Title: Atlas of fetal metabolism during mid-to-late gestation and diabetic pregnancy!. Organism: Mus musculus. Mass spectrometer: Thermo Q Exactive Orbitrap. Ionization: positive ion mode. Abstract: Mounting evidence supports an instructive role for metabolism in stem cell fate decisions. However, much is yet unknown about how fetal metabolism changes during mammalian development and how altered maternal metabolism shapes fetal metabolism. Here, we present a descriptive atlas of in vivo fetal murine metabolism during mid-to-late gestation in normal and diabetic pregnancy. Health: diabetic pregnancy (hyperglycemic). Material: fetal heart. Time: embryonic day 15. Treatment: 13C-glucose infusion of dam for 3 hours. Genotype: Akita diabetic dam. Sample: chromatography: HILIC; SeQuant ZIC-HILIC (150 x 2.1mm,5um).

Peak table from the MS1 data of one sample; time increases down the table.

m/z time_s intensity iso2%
234.0894 65 7.2e3 -
212.1149 68 1.7e4 -
356.0054 68 5.7e3 -
266.9145 68 3.9e3 -
212.0637 72 4.0e4 -
154.9901 72 1.3e4 -
234.0671 72 5.3e3 -
472.2081 72 4.7e3 -
147.0803 72 4.7e3 -
355.2877 72 4.5e3 -
123.1170 104 2.3e5 -
115.0755 104 2.2e5 -
766.5367 109 1.8e5 -
246.1698 115 2.2e5 -
167.1066 118 2.0e5 -
183.1017 118 1.7e5 -
124.0871 121 2.1e5 -
201.1311 124 1.2e5 -
590.3599 124 8.5e4 -
585.5326 124 8.1e4 -
157.0859 124 6.0e4 -
162.1124 127 2.1e5 -
305.2068 127 1.7e5 -
401.3367 127 1.6e5 -
246.1334 127 7.6e4 -
169.1223 127 6.2e4 -
342.3109 130 2.4e5 -
469.4000 130 1.4e5 -
172.0968 130 1.1e5 -
152.1070 130 1.1e5 -
383.3266 130 1.0e5 -
353.2659 130 9.8e4 -
377.3451 130 8.3e4 -
248.1490 130 7.9e4 -
124.1122 130 7.8e4 -
125.0710 130 7.8e4 -
257.1491 130 6.6e4 -
282.4042 133 1.6e5 -
282.1564 133 1.4e5 -
192.1865 133 9.1e4 -
188.0995 133 5.8e4 -
262.1297 133 5.0e4 -
192.0689 136 1.3e5 -
172.0748 136 8.0e4 -
132.1020 136 4.9e4 -
201.0859 136 4.7e4 -
175.0865 139 2.0e5 -
289.1756 139 1.1e5 -
212.0839 139 7.0e4 -
86.0606 139 5.6e4 -
296.0985 139 4.9e4 -
102.0918 139 2.9e4 -
291.1912 142 1.5e5 -
120.0559 142 1.0e5 -
136.0616 142 5.6e4 -
509.1845 142 4.6e4 -
214.2527 142 3.6e4 -
212.1282 145 1.1e5 -
233.1860 145 5.2e4 -
213.1597 145 2.5e4 -
123.0386 148 8.4e4 -
159.1128 148 8.1e4 -
404.3270 148 6.9e4 -
146.0601 148 2.8e4 -
133.0794 148 2.7e4 -
167.0928 152 9.7e4 -
190.0498 152 3.2e4 -
173.0810 152 1.7e4 -
123.0407 155 1.2e5 -
130.0864 155 1.0e5 -
244.2634 155 9.7e4 -
124.0526 155 6.8e4 -
123.0602 155 6.7e4 -
123.0509 155 6.5e4 -
212.1053 155 5.5e4 -
123.0592 155 5.0e4 -
150.0584 155 3.0e4 -
123.0728 155 2.6e4 -
123.0615 155 2.5e4 -
112.0761 155 2.3e4 -
304.2996 158 6.0e4 -
161.0920 158 4.9e4 -
207.1241 158 2.8e4 -
380.2557 158 2.0e4 -
266.1385 158 1.9e4 -
648.3266 158 1.8e4 -
601.3261 158 1.7e4 -
176.1281 161 1.5e5 -
123.0700 161 8.3e4 -
97.0401 161 5.3e4 -
619.3377 161 4.4e4 -
250.0933 161 4.2e4 -
154.0498 161 3.1e4 -
212.0757 161 2.7e4 -
124.0970 161 1.7e4 -
151.1118 161 1.6e4 -
188.1559 164 5.1e4 -
244.9975 164 3.2e4 -
309.3260 164 3.1e4 -
633.3155 164 2.9e4 -
247.1111 164 2.2e4 -
171.1377 164 2.1e4 -
180.1594 164 2.0e4 -
262.0239 167 9.6e4 -
188.0919 167 5.9e4 -
175.0504 167 5.5e4 -
200.1395 167 4.9e4 -
635.3320 167 4.6e4 -
219.1697 167 3.5e4 -
259.1287 167 3.5e4 -
147.0765 167 3.0e4 -
421.1975 167 2.9e4 -
185.0980 167 2.6e4 -
204.0690 167 2.1e4 -
127.0563 167 2.1e4 -
74.0971 167 1.6e4 -
141.1134 167 1.4e4 -
210.0795 170 1.0e5 -
170.0926 170 6.3e4 -
380.0867 170 6.3e4 -
434.1952 170 5.7e4 -
212.0122 170 5.1e4 -
212.1767 170 4.6e4 -
233.1495 170 4.5e4 -
256.0588 170 4.1e4 -
188.1202 170 4.0e4 -
188.1965 170 3.7e4 -
138.0550 170 2.4e4 -
170.0582 170 2.3e4 -
664.3224 170 1.9e4 -
211.1135 170 1.8e4 -
166.9750 170 1.7e4 -
145.0972 170 1.5e4 -
234.1335 174 1.2e5 -
286.1759 174 1.2e5 -
139.0502 174 9.1e4 -
148.0968 174 5.0e4 -
308.1578 174 2.1e4 -
252.1091 174 2.1e4 -
194.1024 174 1.8e4 -
291.0683 174 1.6e4 -
208.1181 177 8.5e4 -
212.1314 177 5.1e4 -
236.0727 177 4.5e4 -
128.9536 177 2.6e4 -
282.3345 177 2.2e4 -
231.1338 177 2.1e4 -
205.1265 177 2.0e4 -
121.0399 177 1.8e4 -
227.2117 177 1.4e4 -
196.1180 177 1.4e4 -
254.1598 177 1.4e4 -
318.1542 177 1.2e4 -
240.1018 180 1.4e5 -
179.1018 180 1.0e5 -
148.1332 180 7.6e4 -
189.1234 180 5.9e4 -
136.0216 180 5.3e4 -
281.2950 180 4.3e4 -
279.1338 180 1.8e4 -
163.0502 180 1.7e4 -
225.1231 180 1.2e4 -
150.0550 183 8.3e4 -
124.0395 183 5.3e4 -
269.1606 183 2.4e4 -
462.1512 183 2.0e4 -
277.1757 183 1.6e4 -
113.0349 183 1.6e4 -
151.0615 186 5.6e4 -
170.0813 186 3.9e4 -
286.1031 186 3.8e4 -
139.0754 186 3.7e4 -
168.1020 186 3.4e4 -
196.0941 186 2.5e4 -
245.0589 186 2.0e4 -
154.0611 186 1.7e4 -
158.0964 186 1.1e4 -
282.3265 186 1.0e4 -
178.1074 190 1.7e5 -
283.1035 190 7.1e4 -
260.1604 190 3.0e4 -
207.0766 190 1.5e4 -
167.0816 190 1.5e4 -
117.0661 190 1.2e4 -
236.0447 190 9.6e3 -
203.0914 190 9.4e3 -
140.0342 193 5.8e4 -
219.0184 193 5.8e4 -
219.1340 193 5.6e4 -
312.1299 193 3.3e4 -
199.1693 193 1.9e4 -
257.1688 193 9.7e3 -
206.0811 196 3.8e4 -
378.0709 196 2.6e4 -
221.0152 196 2.1e4 -
238.0925 196 2.0e4 -
247.1288 196 1.3e4 -
150.1125 199 1.2e5 -
245.1129 199 7.4e4 -
317.1487 199 2.0e4 -
241.0003 199 1.6e4 -
138.0914 199 1.3e4 -
212.0625 202 7.9e4 -
228.2686 202 2.6e4 -
220.0946 202 2.2e4 -
269.1007 202 2.1e4 -
257.1129 202 1.5e4 -
223.1077 202 1.3e4 -
83.0610 202 1.1e4 -
479.1918 206 7.4e4 -
279.1547 206 7.4e4 -
220.1562 206 4.8e4 -
220.2034 206 4.4e4 -
489.2375 206 2.6e4 -
220.1355 206 1.8e4 -
354.2385 206 1.3e4 -
276.1956 209 1.2e5 -
228.2322 209 1.0e5 -
203.1027 209 4.2e4 -
220.0287 209 3.8e4 -
365.2066 209 2.5e4 -
220.1447 209 2.1e4 -
134.0602 209 2.1e4 -
462.2134 209 1.7e4 -
231.1431 209 1.6e4 -
258.1333 209 1.2e4 -
80.0252 209 1.1e4 -
165.0862 209 1.1e4 -
288.1439 209 1.0e4 -
256.1175 209 1.0e4 -
342.3111 209 9.9e3 -
234.1504 209 9.6e3 -
112.0760 209 8.6e3 -
134.0271 212 1.6e5 -
258.1083 212 1.4e5 -
453.1874 212 1.1e5 -
144.9821 212 1.1e5 -
400.2438 212 1.0e5 -
220.0831 212 9.9e4 -
295.1498 212 9.4e4 -
220.1089 212 8.5e4 -
271.2742 212 7.1e4 -
276.1804 212 6.9e4 -
324.0913 212 4.5e4 -
220.1322 212 4.2e4 -
290.2686 212 3.2e4 -
212.1086 212 3.1e4 -
220.1392 212 2.4e4 -
261.0285 212 2.2e4 -
288.2894 212 2.0e4 -
486.1877 212 1.8e4 -
98.0235 212 1.8e4 -
384.2206 212 1.4e4 -
227.1023 212 1.4e4 -
99.0558 212 1.4e4 -
151.0866 212 1.4e4 -
226.1069 212 1.4e4 -
122.0603 212 1.4e4 -
185.1002 212 1.3e4 -
225.1346 212 1.2e4 -
323.1809 216 1.4e5 -
258.0737 216 1.1e5 -
246.1143 216 6.6e4 -
221.1154 216 4.7e4 -
264.0817 216 3.9e4 -
248.1697 216 3.7e4 -
390.2230 216 2.6e4 -
314.0915 216 2.3e4 -
291.1547 216 2.2e4 -
206.0668 216 2.2e4 -
180.1019 216 2.0e4 -
215.1027 216 1.7e4 -
183.0766 216 1.3e4 -
144.0655 219 2.2e5 -
220.1523 219 1.0e5 -
461.2102 219 8.7e4 -
464.2060 219 7.5e4 -
242.1124 219 4.0e4 -
114.0550 219 3.8e4 -
305.1241 219 2.8e4 -
220.1619 219 2.4e4 -
136.0786 219 2.4e4 -
415.2108 219 1.7e4 -
196.0804 219 1.2e4 -
391.9601 219 1.2e4 -
245.1182 219 1.2e4 -
396.9155 219 1.2e4 -
220.1290 222 8.0e4 -
180.0866 222 6.1e4 -
137.0589 222 4.7e4 -
519.2481 222 3.1e4 -
346.0732 222 2.5e4 -
434.0382 222 2.4e4 -
186.0761 222 2.2e4 -
196.0638 222 2.1e4 -
347.1492 222 2.0e4 -
446.1952 222 2.0e4 -
246.0974 222 1.8e4 -
217.0821 222 1.6e4 -
257.1687 222 1.3e4 -
197.1285 222 1.2e4 -
323.0951 222 1.1e4 -
316.0687 222 1.0e4 -
200.0918 225 1.1e5 -
184.0968 225 1.0e5 -
383.2171 225 6.2e4 -
313.1754 225 5.9e4 -
220.0320 225 4.7e4 -
250.1284 225 4.5e4 -
245.0953 225 3.8e4 -
272.1603 225 3.1e4 -
182.0561 225 3.0e4 -
355.1722 225 2.9e4 -
220.1034 225 2.8e4 -
175.1078 225 2.8e4 -
517.2324 225 2.7e4 -
220.2068 225 2.7e4 -
136.0440 225 2.4e4 -
139.0424 225 1.5e4 -
249.1959 225 1.3e4 -
159.0765 225 1.2e4 -
177.0546 225 9.5e3 -
258.1698 229 1.6e5 -
220.0811 229 9.2e4 -
171.0764 229 4.5e4 -
90.0556 229 4.0e4 -
235.1286 229 4.0e4 -
333.1770 229 3.5e4 -
126.0664 229 2.2e4 -
199.1566 229 2.2e4 -
115.0869 229 2.2e4 -
156.0655 229 1.6e4 -
118.0501 229 1.4e4 -
325.1431 229 1.3e4 -
394.0457 229 1.2e4 -
160.0968 232 1.4e5 -
200.2373 232 1.0e5 -
255.1446 232 4.9e4 -
146.1176 232 3.6e4 -
168.0324 232 3.2e4 -
182.0481 232 3.1e4 -
145.0689 232 2.2e4 -
182.1024 232 1.7e4 -
318.1908 232 1.2e4 -
328.1387 235 8.5e4 -
245.1495 235 5.7e4 -
325.1538 235 4.1e4 -
136.0483 235 2.4e4 -
148.1332 235 2.2e4 -
302.1384 235 1.8e4 -
169.1336 235 1.5e4 -
253.0930 235 1.5e4 -
501.2372 235 1.3e4 -
242.1516 235 1.1e4 -
179.0914 235 1.1e4 -
218.1024 238 5.5e4 -
220.1566 238 2.8e4 -
309.1917 238 2.6e4 -
198.0433 238 2.6e4 -
192.0689 238 2.5e4 -
493.1958 238 1.8e4 -
442.3634 238 1.7e4 -
259.0780 238 1.7e4 -
394.1887 238 1.5e4 -
326.1458 238 1.4e4 -
208.0638 238 1.4e4 -
189.1486 238 1.2e4 -
406.2221 238 1.1e4 -
300.1203 238 1.1e4 -
169.0859 238 9.7e3 -
226.0821 241 2.0e5 -
166.0624 241 1.0e5 -
142.0863 241 9.6e4 -
174.0761 241 6.3e4 -
385.1967 241 5.8e4 -
166.1430 241 4.6e4 -
324.1286 241 4.3e4 -
212.1373 241 3.7e4 -
237.0866 241 3.7e4 -
166.1152 241 3.5e4 -
186.2217 241 3.5e4 -
185.0572 241 3.3e4 -
246.1447 241 2.1e4 -
115.0635 241 2.0e4 -
115.1233 241 2.0e4 -
275.1234 241 1.8e4 -
190.0863 241 1.8e4 -
296.0891 241 1.5e4 -
214.0686 241 1.4e4 -
263.1236 241 1.4e4 -
238.1801 241 1.2e4 -
211.9964 241 1.0e4 -
377.1738 245 1.9e5 -
166.1107 245 1.0e5 -
141.0658 245 8.6e4 -
166.0805 245 8.4e4 -
192.0866 245 8.2e4 -
166.0789 245 7.8e4 -
180.0325 245 7.7e4 -
210.0503 245 7.2e4 -
